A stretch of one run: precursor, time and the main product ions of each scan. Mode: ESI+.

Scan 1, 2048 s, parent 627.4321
mz: 59.050; 81.070; 83.086; 87.045; 90.977; 97.102; 139.016; 301.142; 343.161; 345.177; 346.181; 363.186
relative abundance: 22; 3; 3; 3; 6; 3; 3; 8; 30; 100; 12; 15

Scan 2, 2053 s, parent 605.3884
mz: 69.071; 90.977; 147.950; 322.212; 337.182; 339.220; 340.224; 341.220; 347.157; 348.175; 349.172; 355.190; 381.063; 431.189; 605.388
relative abundance: 2; 2; 1; 2; 5; 8; 8; 2; 6; 2; 12; 3; 1; 1; 100

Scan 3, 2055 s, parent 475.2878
mz: 59.050; 90.977; 317.146; 321.210; 338.802; 339.221; 340.225; 340.798; 345.177; 357.231; 364.781; 429.284; 475.281
relative abundance: 6; 3; 7; 31; 6; 97; 14; 5; 6; 18; 6; 9; 100

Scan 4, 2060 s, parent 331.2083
mz: 98.985; 258.877; 268.263; 269.267; 270.270; 284.856; 302.867; 331.209
relative abundance: 30; 17; 15; 98; 14; 5; 20; 100

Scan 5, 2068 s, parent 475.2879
mz: 57.071; 59.050; 71.086; 90.977; 300.868; 312.835; 321.209; 338.802; 339.220; 340.224; 340.798; 357.231; 364.781; 429.282
relative abundance: 3; 12; 4; 4; 4; 3; 35; 4; 100; 13; 4; 16; 3; 10

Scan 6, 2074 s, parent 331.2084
mz: 98.985; 240.867; 258.877; 268.263; 269.267; 270.270; 284.856; 302.867; 331.209
relative abundance: 24; 3; 18; 15; 99; 14; 6; 22; 100

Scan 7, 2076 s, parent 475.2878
mz: 57.071; 59.050; 86.097; 89.060; 90.977; 133.086; 241.002; 312.837; 313.203; 319.142; 321.209; 336.803; 338.802; 339.220; 340.224; 340.799; 345.181; 353.125; 357.231; 364.778; 366.779; 429.282
relative abundance: 4; 16; 4; 5; 5; 3; 3; 4; 3; 3; 32; 4; 11; 100; 15; 10; 4; 5; 20; 11; 4; 19

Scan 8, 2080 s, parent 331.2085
mz: 98.985; 240.866; 258.877; 268.263; 269.267; 270.270; 284.856; 302.867; 331.209
relative abundance: 24; 3; 19; 14; 96; 15; 7; 22; 100

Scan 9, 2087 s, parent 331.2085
mz: 98.985; 240.866; 258.877; 268.263; 269.267; 270.270; 284.856; 302.867; 303.868; 331.209
relative abundance: 25; 3; 20; 15; 97; 14; 6; 25; 3; 100

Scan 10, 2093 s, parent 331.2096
mz: 98.985; 258.878; 268.264; 269.268; 270.271; 284.857; 302.868; 331.210
relative abundance: 29; 19; 15; 97; 14; 7; 22; 100

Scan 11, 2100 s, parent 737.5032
mz: 59.050; 90.977; 176.147; 184.075; 231.060; 290.889; 391.166; 396.946; 411.499; 429.129; 585.758; 737.502
relative abundance: 3; 3; 2; 4; 3; 3; 2; 2; 3; 3; 3; 100

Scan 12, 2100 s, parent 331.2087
mz: 98.985; 240.867; 258.877; 268.264; 269.267; 270.270; 284.856; 302.867; 331.209
relative abundance: 28; 3; 20; 15; 99; 14; 6; 23; 100

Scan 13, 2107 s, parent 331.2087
mz: 98.985; 240.866; 258.877; 268.263; 269.267; 270.270; 284.856; 302.867; 331.209
relative abundance: 24; 3; 19; 13; 92; 14; 7; 24; 100

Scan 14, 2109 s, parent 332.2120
mz: 66.999; 95.086; 98.985; 121.101; 174.939; 176.989; 180.863; 241.867; 242.864; 258.877; 259.878; 260.875; 268.264; 269.267; 270.270; 271.273; 285.857; 286.854; 302.868; 303.867; 304.865; 332.213
relative abundance: 3; 2; 26; 2; 2; 2; 3; 2; 5; 6; 12; 44; 7; 16; 62; 6; 5; 13; 4; 17; 48; 100

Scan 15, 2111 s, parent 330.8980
mz: 98.985; 258.877; 268.263; 269.267; 270.270; 284.856; 302.867
relative abundance: 22; 14; 14; 100; 10; 4; 17

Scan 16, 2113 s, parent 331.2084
mz: 98.985; 240.867; 258.877; 268.263; 269.267; 270.270; 284.857; 302.867; 331.209
relative abundance: 25; 3; 17; 15; 100; 13; 5; 22; 98

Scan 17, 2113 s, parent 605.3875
mz: 66.976; 81.070; 89.060; 90.977; 101.060; 149.062; 347.156; 349.173; 605.388
relative abundance: 1; 1; 2; 1; 2; 1; 1; 3; 100

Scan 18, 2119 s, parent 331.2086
mz: 98.985; 240.866; 258.877; 268.263; 269.267; 270.270; 284.856; 302.867; 331.209
relative abundance: 23; 3; 19; 14; 94; 14; 6; 23; 100

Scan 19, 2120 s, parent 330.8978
mz: 98.985; 258.877; 268.263; 269.267; 270.270; 284.856; 302.867
relative abundance: 23; 12; 15; 100; 10; 4; 15

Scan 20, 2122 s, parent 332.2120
mz: 66.900; 81.070; 98.985; 174.939; 176.989; 180.864; 240.268; 242.864; 258.878; 259.878; 260.875; 268.264; 269.267; 270.270; 271.273; 285.856; 286.854; 302.867; 303.868; 304.865; 332.212
relative abundance: 3; 2; 25; 2; 3; 3; 2; 7; 5; 14; 42; 7; 16; 60; 5; 5; 15; 3; 16; 50; 100

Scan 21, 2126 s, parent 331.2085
mz: 98.985; 240.866; 258.877; 268.263; 269.267; 270.270; 284.856; 302.867; 331.209
relative abundance: 24; 3; 20; 14; 92; 14; 6; 23; 100

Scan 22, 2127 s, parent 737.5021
mz: 90.977; 97.065; 149.955; 176.847; 551.366; 737.503
relative abundance: 4; 2; 2; 2; 3; 100

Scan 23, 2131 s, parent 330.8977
mz: 98.985; 258.877; 268.263; 269.267; 270.270; 284.856; 302.867
relative abundance: 23; 15; 14; 100; 9; 5; 17

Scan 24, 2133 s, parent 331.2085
mz: 98.985; 240.867; 258.877; 268.263; 269.267; 270.270; 284.856; 302.867; 331.209
relative abundance: 25; 3; 19; 14; 97; 15; 6; 24; 100

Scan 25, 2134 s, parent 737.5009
mz: 90.977; 128.019; 184.074; 239.088; 250.042; 430.326; 488.320; 509.106; 713.943; 737.503
relative abundance: 2; 2; 5; 2; 2; 2; 2; 2; 2; 100

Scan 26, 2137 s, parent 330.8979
mz: 98.985; 258.877; 268.263; 269.267; 270.270; 284.856; 302.867
relative abundance: 21; 13; 15; 100; 9; 4; 16

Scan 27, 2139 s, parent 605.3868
mz: 50.022; 56.083; 65.049; 271.065; 367.434; 451.188; 605.389
relative abundance: 1; 1; 1; 2; 2; 2; 100

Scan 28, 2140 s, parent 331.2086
mz: 98.985; 240.866; 258.877; 268.263; 269.267; 270.270; 284.856; 302.867; 331.209
relative abundance: 22; 3; 20; 13; 91; 13; 6; 20; 100

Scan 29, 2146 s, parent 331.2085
mz: 98.985; 240.867; 258.877; 268.263; 269.267; 270.270; 284.856; 302.867; 331.209
relative abundance: 25; 4; 21; 14; 99; 13; 7; 22; 100

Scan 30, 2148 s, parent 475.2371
mz: 57.071; 59.050; 66.902; 66.906; 197.012; 222.991; 241.002; 309.138; 321.210; 327.147; 335.116; 338.801; 339.221; 340.798; 353.127; 354.132; 357.230; 362.783; 364.781; 366.777; 371.139; 429.283
relative abundance: 4; 5; 5; 18; 9; 24; 57; 14; 10; 6; 32; 17; 23; 17; 100; 5; 4; 6; 12; 10; 10; 12

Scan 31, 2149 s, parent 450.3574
mz: 57.071; 59.061; 60.082; 67.101; 71.086; 89.060; 90.977; 313.203; 331.215; 370.299; 405.216
relative abundance: 3; 25; 100; 5; 4; 8; 7; 7; 8; 7; 4

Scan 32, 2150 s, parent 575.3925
mz: 57.070; 90.977; 104.107; 130.005; 184.074; 185.115; 270.877; 335.158; 401.209; 413.265; 475.256
relative abundance: 5; 5; 16; 4; 22; 100; 7; 4; 5; 29; 5

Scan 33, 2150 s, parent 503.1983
mz: 57.071; 71.086; 149.023; 216.948; 258.939; 259.941; 260.938; 276.950; 277.952; 278.949; 279.952; 296.959; 338.801; 340.799; 403.231
relative abundance: 4; 5; 6; 11; 3; 5; 23; 16; 25; 100; 5; 4; 5; 5; 4

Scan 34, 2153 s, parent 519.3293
mz: 57.071; 67.055; 81.070; 91.058; 95.086; 109.101; 129.052; 149.045; 167.055; 239.094; 262.252; 280.262; 299.061; 300.062; 301.141; 338.801; 344.977; 364.779; 413.266; 414.271; 500.482; 501.485
relative abundance: 4; 4; 5; 11; 6; 5; 79; 4; 15; 6; 7; 7; 37; 5; 23; 7; 10; 7; 100; 11; 17; 9

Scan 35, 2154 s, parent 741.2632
mz: 59.050; 90.977; 184.073; 195.003; 301.141; 302.144; 350.988; 413.267; 414.270
relative abundance: 3; 4; 18; 4; 27; 4; 7; 100; 28

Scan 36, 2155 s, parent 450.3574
mz: 57.071; 59.061; 60.082; 71.086; 89.060; 90.977; 313.206; 331.214; 370.301; 405.216
relative abundance: 4; 22; 100; 8; 4; 11; 3; 8; 10; 9

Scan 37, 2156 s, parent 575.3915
mz: 59.050; 90.977; 103.045; 175.032; 184.074; 185.115; 270.876; 413.267; 526.354
relative abundance: 14; 10; 7; 6; 14; 100; 14; 30; 8

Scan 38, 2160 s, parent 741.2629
mz: 59.050; 90.977; 109.851; 171.005; 184.074; 195.003; 299.063; 301.141; 301.173; 413.267; 414.270; 505.080
relative abundance: 4; 6; 4; 4; 39; 8; 7; 24; 4; 100; 23; 4

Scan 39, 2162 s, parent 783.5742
mz: 90.977; 184.073; 301.140; 393.247; 393.297; 394.300; 413.267; 586.685; 670.054; 680.506
relative abundance: 3; 25; 6; 4; 100; 5; 47; 3; 3; 3

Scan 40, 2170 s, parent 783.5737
mz: 77.081; 90.977; 184.073; 210.119; 301.141; 393.298; 394.301; 413.265; 507.434
relative abundance: 3; 3; 37; 4; 6; 100; 6; 39; 4

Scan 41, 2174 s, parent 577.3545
mz: 90.977; 104.107; 141.134; 184.073; 190.032; 246.024; 272.875; 470.191; 497.283; 505.333; 519.078; 532.243; 577.352
relative abundance: 3; 4; 2; 9; 2; 2; 4; 2; 8; 4; 2; 3; 100

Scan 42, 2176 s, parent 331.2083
mz: 98.985; 240.866; 258.877; 268.263; 269.267; 270.270; 284.856; 302.867; 331.209
relative abundance: 20; 3; 21; 14; 96; 13; 7; 24; 100

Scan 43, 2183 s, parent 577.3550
mz: 59.050; 91.073; 104.107; 184.074; 239.095; 272.874; 355.067; 470.191; 497.283; 498.285; 530.232; 532.242; 577.351
relative abundance: 2; 2; 3; 8; 2; 8; 2; 2; 10; 3; 2; 3; 100

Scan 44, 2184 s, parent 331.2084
mz: 98.985; 240.866; 258.877; 268.263; 269.267; 270.270; 284.856; 302.867; 331.209
relative abundance: 21; 3; 18; 15; 99; 14; 6; 22; 100

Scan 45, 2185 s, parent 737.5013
mz: 80.948; 90.977; 137.135; 293.227; 556.109; 737.503
relative abundance: 2; 5; 3; 2; 3; 100

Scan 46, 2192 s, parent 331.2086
mz: 98.985; 240.866; 258.877; 268.263; 269.267; 270.270; 284.856; 302.867; 331.209
relative abundance: 23; 4; 21; 13; 88; 13; 5; 23; 100

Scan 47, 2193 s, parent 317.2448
mz: 90.977; 172.942; 174.940; 176.938; 178.866; 226.842; 240.867; 256.227; 258.877; 259.878; 270.831; 284.856; 288.843; 302.867; 303.867; 304.863
relative abundance: 5; 4; 3; 3; 8; 5; 14; 38; 100; 10; 4; 23; 34; 92; 12; 4

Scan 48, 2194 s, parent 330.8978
mz: 98.985; 258.877; 268.263; 269.267; 270.270; 284.857; 302.867
relative abundance: 19; 14; 14; 100; 9; 4; 18

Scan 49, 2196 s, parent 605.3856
mz: 89.060; 90.978; 134.999; 328.361; 369.177; 403.156; 530.678; 605.390
relative abundance: 2; 2; 2; 2; 6; 1; 2; 100

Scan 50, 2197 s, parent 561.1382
mz: 59.050; 69.071; 84.098; 162.204; 168.217; 211.844; 253.247; 262.710; 270.774; 302.868; 356.906; 362.781; 364.782; 369.177; 371.194; 372.196; 373.189; 374.192; 375.189; 421.659; 453.189; 461.271
relative abundance: 31; 10; 8; 8; 9; 8; 8; 7; 8; 10; 8; 10; 9; 16; 92; 41; 100; 20; 96; 10; 9; 81

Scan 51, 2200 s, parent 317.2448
mz: 67.020; 67.024; 178.866; 226.843; 240.866; 256.227; 258.877; 259.878; 284.856; 288.843; 302.867; 303.868; 304.864
relative abundance: 3; 6; 8; 7; 16; 30; 100; 8; 23; 41; 86; 9; 5

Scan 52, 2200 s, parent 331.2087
mz: 98.985; 240.867; 258.877; 268.263; 269.267; 270.270; 284.857; 302.867; 331.209
relative abundance: 20; 4; 22; 14; 92; 13; 7; 25; 100

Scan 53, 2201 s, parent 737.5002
mz: 57.071; 59.050; 90.977; 184.074; 189.228; 220.909; 225.211; 305.105; 503.191; 737.503
relative abundance: 2; 2; 4; 4; 2; 2; 2; 2; 2; 100

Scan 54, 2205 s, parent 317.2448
mz: 90.977; 172.942; 176.938; 178.866; 226.843; 240.866; 255.216; 256.227; 258.877; 259.877; 270.833; 284.856; 288.843; 302.867; 303.867; 304.866
relative abundance: 5; 3; 3; 9; 5; 18; 3; 37; 100; 13; 4; 24; 39; 98; 9; 4

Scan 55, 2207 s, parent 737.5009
mz: 57.088; 59.050; 90.977; 121.867; 181.871; 381.897; 737.502
relative abundance: 2; 3; 5; 2; 2; 3; 100

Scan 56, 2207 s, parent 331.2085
mz: 98.984; 240.866; 258.877; 268.263; 269.267; 270.270; 284.856; 302.867; 331.209
relative abundance: 24; 4; 22; 13; 97; 13; 6; 25; 100

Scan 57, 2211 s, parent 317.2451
mz: 90.977; 172.942; 176.938; 178.866; 226.843; 240.866; 256.227; 258.877; 259.877; 270.832; 284.856; 288.843; 302.867; 303.867
relative abundance: 6; 3; 3; 8; 6; 15; 36; 100; 10; 4; 25; 39; 88; 10

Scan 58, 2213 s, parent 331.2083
mz: 98.985; 240.867; 258.877; 268.263; 269.267; 270.270; 284.856; 302.867; 331.209
relative abundance: 19; 3; 20; 13; 90; 13; 6; 24; 100

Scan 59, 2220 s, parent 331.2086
mz: 98.985; 258.877; 268.263; 269.267; 270.270; 284.856; 302.867; 331.209
relative abundance: 23; 20; 16; 91; 14; 6; 22; 100

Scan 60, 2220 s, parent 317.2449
mz: 90.977; 158.963; 176.938; 178.866; 226.842; 238.217; 240.867; 256.227; 258.877; 259.878; 270.831; 284.856; 288.843; 302.867; 303.867; 304.865; 315.129
relative abundance: 5; 3; 3; 9; 5; 3; 13; 39; 100; 11; 3; 22; 40; 87; 10; 3; 3

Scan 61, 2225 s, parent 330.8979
mz: 98.985; 258.877; 268.263; 269.267; 270.270; 284.856; 302.867
relative abundance: 20; 15; 14; 100; 9; 5; 18

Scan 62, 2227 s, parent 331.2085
mz: 98.985; 240.866; 258.877; 268.263; 269.267; 270.270; 284.856; 302.867; 331.209
relative abundance: 22; 3; 20; 15; 95; 13; 6; 27; 100

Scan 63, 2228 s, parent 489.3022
mz: 59.049; 89.060; 90.977; 120.965; 145.998; 176.992; 195.002; 270.877; 272.873; 318.315; 334.805; 336.802; 338.799; 340.797; 353.233; 362.783; 364.778; 366.776; 409.230; 445.269; 446.273; 489.300
relative abundance: 1; 1; 1; 2; 1; 9; 2; 1; 2; 1; 2; 2; 1; 2; 2; 3; 1; 2; 6; 12; 8; 100

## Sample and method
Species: Vulcanidas insolatus
MS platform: Q Exactive
Preparation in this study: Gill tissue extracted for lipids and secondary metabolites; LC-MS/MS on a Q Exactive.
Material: gill tissue
Data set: Bathymodiolus comp
Tags: metabolomics
Repository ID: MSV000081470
